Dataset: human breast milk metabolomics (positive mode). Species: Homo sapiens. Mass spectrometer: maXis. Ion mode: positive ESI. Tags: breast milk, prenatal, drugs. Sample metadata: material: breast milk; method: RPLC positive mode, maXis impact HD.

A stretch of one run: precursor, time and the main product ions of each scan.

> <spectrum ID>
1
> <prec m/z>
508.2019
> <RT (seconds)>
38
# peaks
120.0806 100
166.0869 79
121.0856 20
365.1076 13
131.0516 12
167.0909 12
279.0440 9
103.0529 8
145.0481 8
122.0887 8
168.0771 8
261.0258 7
347.1007 7
166.1168 7
114.9991 7
323.4014 7
85.0275 6
129.0536 6
91.1234 6
204.0922 5
305.0865 5
146.0528 5
149.0607 5
210.0447 5
104.0534 5
254.1681 5
91.0361 5
262.9612 5

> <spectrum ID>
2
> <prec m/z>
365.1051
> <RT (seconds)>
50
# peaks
365.1064 100
347.0881 10
97.0244 10
175.9900 10
222.9833 9
238.9778 8
260.9631 7
228.9415 7
347.1399 7
101.0580 7
149.0617 7
217.9393 7
305.0800 7
225.1227 6
149.0132 6
348.0999 6
158.9377 6
185.0500 6
193.0786 6
200.0092 6
129.1010 5
152.0741 5
162.0149 5
168.9625 5
203.0484 5
265.1317 5
288.9452 5
303.1589 5

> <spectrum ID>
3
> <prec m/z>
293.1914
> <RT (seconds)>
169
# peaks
202.1076 100
102.0915 85
145.0494 72
123.1180 34
203.1096 22
103.0940 16
101.0243 13
228.1235 9
146.0515 9
84.0844 8
124.1213 8
81.0700 7
193.1356 7
93.0731 7
203.9544 7
130.9997 6
121.0986 6
225.0871 6
184.0901 6
210.1082 5
110.0984 5
147.0532 5
150.9218 5
69.0345 5
99.0435 5
201.8748 5
213.0894 5
150.9756 5

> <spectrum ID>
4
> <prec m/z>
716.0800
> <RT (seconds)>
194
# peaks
629.3251 100
129.1013 82
699.3416 78
86.0963 73
240.1354 71
500.2821 70
698.3490 67
276.1552 63
631.3768 55
387.1989 54
147.1103 51
503.3118 51
130.0866 48
268.0926 47
231.0996 46
339.1994 44
375.2223 43
208.0696 41
309.1213 41
173.1283 40
601.3308 40
688.3624 39
111.0545 38
136.0745 37
630.3231 37
258.1472 35
241.0814 33
241.1312 33

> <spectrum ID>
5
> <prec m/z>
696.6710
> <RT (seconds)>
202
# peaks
199.0726 100
629.3259 93
310.1744 89
500.2798 72
173.1261 65
540.2631 63
129.1037 63
201.1250 63
259.0921 59
147.1098 57
215.1403 57
217.0815 56
387.1956 55
136.0761 52
86.0977 52
110.0691 52
189.0857 48
395.1910 44
439.2161 44
438.2321 37
315.1867 36
203.1040 35
169.1354 34
312.1556 34
472.2904 34
157.0622 33
286.1524 33
484.1615 33

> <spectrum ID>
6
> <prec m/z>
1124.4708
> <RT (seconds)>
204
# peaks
1124.4680 100
310.1741 63
1026.9945 35
540.2684 24
1075.4801 21
1066.9928 21
1067.4827 20
1066.4634 19
1017.4827 19
1026.4919 16
501.2849 14
147.1133 14
1076.4784 14
829.4391 12
1017.9952 12
175.1181 12
500.2854 12
1075.9900 12
1027.4856 11
1076.9688 10
311.1762 10
741.3933 10
541.2689 10
136.0782 10
439.2164 9
112.0896 9
422.2052 8
421.2079 8

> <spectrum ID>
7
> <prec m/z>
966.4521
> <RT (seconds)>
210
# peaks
231.0981 100
326.1722 61
540.2645 56
344.1809 56
213.0865 55
310.1776 55
560.2543 51
542.2437 40
215.1400 36
243.1355 35
308.1610 35
455.2139 34
473.2232 32
524.2325 30
445.2315 29
526.2843 26
413.2020 24
655.3282 23
86.0959 22
740.3809 22
811.3802 22
203.1013 22
541.2770 21
869.4258 20
129.1017 20
637.3185 19
395.1882 19
966.4573 17

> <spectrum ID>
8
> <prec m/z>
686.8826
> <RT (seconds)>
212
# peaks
119.0805 100
230.1138 68
183.1495 55
211.1435 48
110.0702 45
365.2071 35
195.0759 32
252.1093 28
202.1177 28
205.1192 21
448.2289 20
308.1868 18
615.3627 16
282.1808 15
169.1339 15
519.2621 14
456.7768 14
231.1165 14
334.1853 13
140.0711 12
403.2092 12
184.1512 12
308.6798 11
502.2374 11
86.0986 10
449.2329 10
263.0764 9
379.1682 9

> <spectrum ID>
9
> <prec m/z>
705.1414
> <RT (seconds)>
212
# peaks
229.1540 100
230.1582 16
183.1495 14
136.0778 10
211.1435 9
157.1077 9
431.2910 8
339.2443 8
336.6770 8
115.0842 7
112.0858 7
226.1095 7
498.8378 7
640.3602 6
98.0648 6
147.0767 6
450.8048 6
87.0575 6
303.1101 5
368.2356 5
451.2585 5
588.3275 5
643.3718 5
461.2900 5
101.0738 5
548.2858 5
157.0635 5
171.0815 5

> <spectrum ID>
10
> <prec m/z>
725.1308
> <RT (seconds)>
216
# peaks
229.1542 100
102.0555 20
230.1576 15
188.0693 14
183.1497 13
692.3672 10
226.1585 9
692.7282 9
167.0941 8
468.9466 8
164.0910 8
116.0683 8
655.5958 8
716.0889 8
195.1166 7
603.3839 7
199.0745 7
458.2934 7
492.8859 7
512.8283 7
314.1343 7
513.8417 7
286.0966 7
431.3719 7
583.8231 7
114.1032 7
296.1287 7
195.0750 7

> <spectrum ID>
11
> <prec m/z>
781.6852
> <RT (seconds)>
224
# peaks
199.1443 100
226.1197 64
169.1350 41
200.1476 30
171.1488 26
227.1048 24
452.2184 20
451.2290 20
115.0875 19
199.0729 19
761.4023 18
169.1590 17
129.1001 16
226.1590 15
185.1705 15
157.0588 14
546.8401 14
740.4333 14
471.2447 13
143.0585 13
565.3005 13
102.0798 13
211.1777 12
665.3290 12
446.1707 12
157.0763 12
199.1061 12
191.0841 12

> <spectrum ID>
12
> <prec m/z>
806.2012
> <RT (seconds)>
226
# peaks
199.1451 100
226.1187 78
171.1490 62
211.1436 52
169.1329 47
340.1906 42
198.1228 37
226.1562 34
129.1057 34
312.2253 32
172.1498 30
183.1456 30
227.1047 28
197.1278 27
215.1410 26
451.2247 26
130.1079 26
199.1118 24
200.1490 23
252.1184 18
572.3078 17
690.3502 17
526.2809 16
670.3317 16
699.3399 16
717.7288 16
178.8096 16
205.1441 16

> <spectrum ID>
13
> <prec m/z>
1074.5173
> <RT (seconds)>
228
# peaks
286.1758 100
183.1499 23
211.1430 18
287.1801 14
315.1340 11
385.2424 9
244.0894 7
189.1234 7
979.1058 5
212.1452 5
168.0629 5
401.2350 5
302.1798 5
896.5753 4
133.0562 4
204.0878 4
845.7426 4
774.9973 4
340.1968 4
369.1516 4
895.0640 4
978.7673 4
693.2672 4
636.8337 4
313.2296 4
900.5497 4
90.9695 4
209.0918 3

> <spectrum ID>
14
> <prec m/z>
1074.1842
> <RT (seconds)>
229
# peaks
286.1754 100
211.1442 49
287.1780 36
183.1508 28
189.1230 21
385.2403 13
386.2570 12
169.1286 11
144.0657 11
244.0950 11
314.2083 10
96.0418 10
939.7781 9
634.2676 9
184.1544 9
232.0617 9
1065.4972 9
204.0883 9
947.2702 9
295.0999 8
129.1143 8
141.1341 8
499.7632 8
753.8251 8
797.4164 8
197.1628 8
322.9861 8
718.2926 8

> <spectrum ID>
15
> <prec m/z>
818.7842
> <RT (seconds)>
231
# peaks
199.1443 100
171.1499 89
226.1201 58
197.1298 32
169.1322 31
312.2263 25
409.2804 20
283.1302 17
136.0760 17
198.1258 16
297.1935 14
452.2162 14
471.2281 13
340.1833 13
296.1950 13
211.1440 12
200.1477 11
199.1088 11
200.1159 10
740.4250 10
312.1873 10
341.1914 10
565.2941 10
72.0833 9
265.1175 9
508.3448 9
741.4479 9
235.1409 9

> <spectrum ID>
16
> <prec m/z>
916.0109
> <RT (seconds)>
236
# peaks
345.1764 100
226.1184 87
346.1861 21
230.1141 21
345.2253 19
101.0740 16
227.1191 16
102.0556 16
158.0793 15
644.0115 14
300.2070 14
555.4360 14
697.3781 14
565.3745 14
295.7017 13
552.2828 13
158.9641 13
158.0419 13
321.2422 13
342.1875 13
292.1031 12
435.1669 12
594.3271 12
804.5361 12
115.0914 12
598.3043 12
736.8782 12
129.0648 12

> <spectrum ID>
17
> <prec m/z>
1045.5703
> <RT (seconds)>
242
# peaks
243.1066 100
862.4653 67
372.1570 61
226.0853 57
110.0712 56
205.1180 53
373.1536 47
426.2349 45
230.1102 36
298.1758 36
448.2306 33
880.9780 33
197.1298 32
485.2358 32
215.1151 32
211.1481 30
169.1333 28
656.4932 27
626.3539 27
863.4816 27
86.0965 26
215.1429 26
917.5162 26
349.7078 25
645.3386 25
572.3331 24
581.2957 24
577.3095 24

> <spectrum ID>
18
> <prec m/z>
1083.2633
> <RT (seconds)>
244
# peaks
598.3212 100
839.4495 93
252.1126 90
197.1283 85
711.4046 83
862.4774 82
933.5168 80
785.9404 78
228.1359 78
169.1345 77
205.1208 77
701.8837 77
211.1443 75
183.1489 72
315.2021 67
839.9531 67
356.1929 67
426.2333 61
615.3575 61
230.1164 60
572.3405 59
485.2316 58
683.4086 58
243.1122 58
729.4001 55
201.1222 54
784.9473 53
937.5313 51

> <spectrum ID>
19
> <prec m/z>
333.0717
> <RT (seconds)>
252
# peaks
333.0701 100
230.0592 15
95.0513 13
177.0576 12
250.0203 12
271.0616 11
193.1273 11
134.0726 11
215.1012 11
331.2272 11
204.1139 10
156.1072 10
125.0792 9
149.0628 9
222.9974 9
211.0909 9
157.0923 8
177.0963 8
236.0393 8
311.0843 8
258.0135 7
234.1587 7
285.1696 7
294.3530 5
276.0327 5

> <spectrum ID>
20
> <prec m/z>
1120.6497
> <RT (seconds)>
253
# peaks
333.0684 100
334.0735 45
227.1848 40
199.1877 36
355.0500 35
784.9639 34
862.4859 33
298.1825 29
357.0515 27
335.0643 26
513.8182 24
325.1933 23
358.2472 23
205.1243 23
341.2260 23
197.1299 23
863.5001 23
896.5160 22
426.2464 21
356.0554 21
937.5839 21
87.0578 20
485.2434 20
939.5548 20
408.2259 20
800.9819 20
805.4611 18
753.9257 18

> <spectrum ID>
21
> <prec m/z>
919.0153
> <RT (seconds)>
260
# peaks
197.1283 100
313.1872 83
183.1479 72
136.0743 62
230.1120 55
205.1185 52
211.1434 49
169.1326 46
200.1029 44
426.2354 44
539.3528 39
280.1624 38
172.1085 38
282.1815 37
666.3563 37
427.2791 36
485.2292 35
443.2350 34
252.1045 31
740.3748 29
182.0927 29
449.2299 28
862.4893 28
372.1487 27
227.1763 27
684.3981 25
299.2174 25
729.3957 25

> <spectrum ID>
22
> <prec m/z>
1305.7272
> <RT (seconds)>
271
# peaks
226.1172 100
453.2478 64
770.4130 59
753.3937 49
366.1411 46
883.4925 46
640.3058 42
1022.5710 42
340.1619 42
973.9875 39
925.4399 38
197.1238 37
566.3259 36
198.1229 33
1305.7267 31
727.9522 30
136.0774 30
228.1192 29
268.1646 28
318.1774 28
168.0690 27
861.4425 26
974.0386 26
975.5637 25
677.3819 25
771.4136 24
860.9473 24
1040.7781 23

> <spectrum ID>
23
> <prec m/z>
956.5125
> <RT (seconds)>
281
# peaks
226.1201 100
183.1509 76
136.0775 63
198.1268 50
129.1016 39
120.0789 35
200.1058 34
211.1425 33
102.0595 30
340.1520 29
261.1232 29
245.1201 28
473.2339 28
101.0706 27
159.0946 27
262.1249 27
169.1329 26
453.2407 25
437.2190 25
535.2780 24
388.1656 23
323.1685 23
340.1778 23
443.2900 22
356.1616 22
502.2844 22
367.2271 22
86.0989 22

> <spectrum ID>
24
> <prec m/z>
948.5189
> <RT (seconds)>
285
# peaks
268.1292 100
226.1223 88
286.1409 85
381.2154 54
507.2245 52
129.1015 43
199.1069 41
371.2288 40
110.0709 40
287.1418 39
183.1492 37
250.1210 35
157.0964 35
382.2132 33
116.0712 33
269.1299 30
185.0926 29
399.2297 29
285.1964 26
269.0918 24
325.1893 24
599.3967 23
252.1278 23
245.1262 23
339.2034 22
246.1383 22
324.2216 22
92.0612 22

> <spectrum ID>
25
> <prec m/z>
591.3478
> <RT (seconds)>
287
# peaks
278.1904 100
279.1932 26
233.1329 24
234.1371 10
117.0691 9
191.0847 8
280.1952 5
155.0845 4
205.0985 3
105.0698 3
218.1103 3
235.1426 3
218.9703 2
206.1018 2
190.0767 2
192.0884 2
194.1073 2
204.7741 2
113.0081 2
191.1470 2
509.7899 2
179.0836 2
428.8367 2
516.2509 2
286.9312 2
109.0785 2
118.0742 2
275.9138 2

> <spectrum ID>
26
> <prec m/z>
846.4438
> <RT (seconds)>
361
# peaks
119.0859 100
415.2119 59
135.0804 38
437.1952 30
281.1402 22
416.2141 14
120.0886 13
147.0659 8
129.0564 5
282.1416 5
438.2018 4
107.0841 4
133.0645 3
432.2348 3
417.2176 3
136.0850 2
111.0445 2
121.0915 2
295.1178 2
130.0616 2
112.0467 2
118.0729 1
137.0879 1
181.1045 1
113.0253 1
117.0722 1
414.2497 1

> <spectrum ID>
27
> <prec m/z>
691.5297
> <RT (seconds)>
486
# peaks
691.5286 100
241.0221 8
240.1300 6
359.2431 5
241.1282 4
313.2752 4
405.2158 4
479.2491 3
239.2390 3
480.2512 3
481.2449 3
243.0168 3
359.7458 3
379.2637 3
240.2438 2
387.2035 2
461.2404 2
208.9906 2
435.2896 2
360.2423 2
453.3014 2
436.2934 2
223.0092 2
360.7403 2
335.2529 1
314.2772 1
407.2109 1
242.1267 1

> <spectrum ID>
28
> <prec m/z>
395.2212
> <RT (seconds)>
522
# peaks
174.9902 100
189.0052 96
176.9858 62
170.9952 55
130.9999 49
173.0106 48
185.0108 43
132.9955 33
158.9974 30
191.0006 30
199.0277 29
167.0355 28
177.0027 28
157.0176 25
142.9980 23
213.0441 23
187.0087 22
175.9948 21
116.9746 20
313.1660 20
195.0672 19
209.0857 19
315.1685 19
331.1782 18
152.9939 18
162.9917 18
156.9806 17
367.1999 17

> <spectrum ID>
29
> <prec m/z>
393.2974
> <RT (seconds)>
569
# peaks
149.0242 100
393.2960 31
167.0359 24
150.0277 16
125.0698 8
121.0298 7
158.0820 7
153.1229 7
174.9922 7
211.0141 7
146.9941 7
264.2666 7
111.0453 6
119.1025 6
177.1683 6
255.9080 6
125.0142 6
157.0241 6
184.0730 6
349.2510 6
58.9646 6
121.0980 6
190.1648 6
317.1866 6
285.1466 6
355.2277 6
172.0985 6
185.9017 6

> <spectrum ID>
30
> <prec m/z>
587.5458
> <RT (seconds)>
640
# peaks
587.5457 100
585.5126 11
97.1201 11
209.0773 10
146.9984 9
585.1537 8
280.8318 8
528.4621 8
255.2365 8
293.2075 8
450.1925 8
450.9943 7
545.4170 7
569.6539 7
305.2384 7
357.1434 7
543.4458 7
218.9229 7
197.0733 6
365.2051 6
149.1293 6
541.4920 6
158.9624 6
539.2878 6
226.1972 6
585.4493 6
493.2430 6
315.1848 5

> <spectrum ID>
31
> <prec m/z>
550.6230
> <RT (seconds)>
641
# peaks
550.6255 100
163.0130 15
548.4108 15
109.0638 13
311.2832 12
355.2413 11
165.1263 11
299.3595 11
385.1831 11
417.2291 10
107.9642 10
246.9619 10
177.1280 10
227.0560 9
259.0105 9
145.0455 9
298.3494 9
476.2970 9
145.1340 8
245.1658 8
278.9495 8
443.2141 8
508.9906 8
163.0714 8
226.0627 8
548.4760 8
408.3320 8
137.1316 8

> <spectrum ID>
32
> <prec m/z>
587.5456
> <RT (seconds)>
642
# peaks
587.5450 100
158.9596 19
255.0646 16
90.9769 16
254.0956 13
291.1953 13
519.2617 13
319.2290 12
299.1423 12
91.0565 11
231.0629 11
161.1627 11
206.9467 11
529.4487 11
329.1700 11
284.9202 10
259.0100 10
268.1103 10
184.8884 10
585.4392 10
309.1749 10
353.1793 9
359.1818 9
365.1188 9
94.8995 9
158.9947 9
177.1171 9
266.1090 9

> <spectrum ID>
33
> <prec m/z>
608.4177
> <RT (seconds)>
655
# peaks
608.4200 100
331.2199 25
332.2299 13
473.1766 12
247.0333 11
171.1158 10
280.0923 10
327.2218 10
559.3945 10
213.2073 9
172.0949 9
325.1216 9
97.0651 9
574.0975 9
329.2314 9
99.0809 9
209.1171 9
427.1521 9
161.1299 8
178.1317 8
241.0555 8
307.1301 8
377.1606 8
381.4540 8
399.2202 8
402.1847 8
449.2053 8
146.1149 8

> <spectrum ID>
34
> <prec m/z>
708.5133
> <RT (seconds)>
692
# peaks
551.3302 100
495.2673 85
663.4567 75
607.3922 61
608.3990 43
664.4597 41
552.3376 35
439.2069 24
496.2720 20
665.4637 18
609.4026 14
553.3364 11
497.2794 9
440.2054 8
551.4276 6
706.4679 6
383.1395 5
133.0892 5
291.2299 4
535.3333 4
147.1126 4
253.1370 4
149.1012 4
495.3382 4
666.4629 4
177.1119 4
292.2229 4
248.2134 3

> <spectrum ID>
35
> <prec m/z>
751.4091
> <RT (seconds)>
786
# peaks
709.3782 100
710.3839 55
712.3867 31
711.3839 23
617.5222 8
249.1482 8
493.4480 8
165.0938 8
714.4005 7
713.3909 7
379.7422 7
749.4971 7
313.2657 6
273.1511 6
162.0962 6
714.3420 6
333.0677 6
543.2163 6
709.5302 6
715.9208 6
695.3313 6
345.1804 6
618.6177 6
693.3470 6
694.3584 6
707.8749 6
87.0392 5
604.7977 5

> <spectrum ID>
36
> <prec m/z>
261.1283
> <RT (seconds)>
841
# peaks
261.1295 100
161.0965 22
245.1453 15
123.0419 15
189.0880 14
206.1198 13
146.0658 13
91.0578 12
137.0605 11
136.0245 11
259.1571 11
124.0410 10
150.0640 10
147.0803 10
164.1021 10
218.1158 10
103.0468 9
177.1290 9
179.1046 9
210.8803 9
128.0648 9
135.0826 8
143.0827 8
119.0468 8
163.0952 8
177.0919 8
146.0994 8
160.0581 8
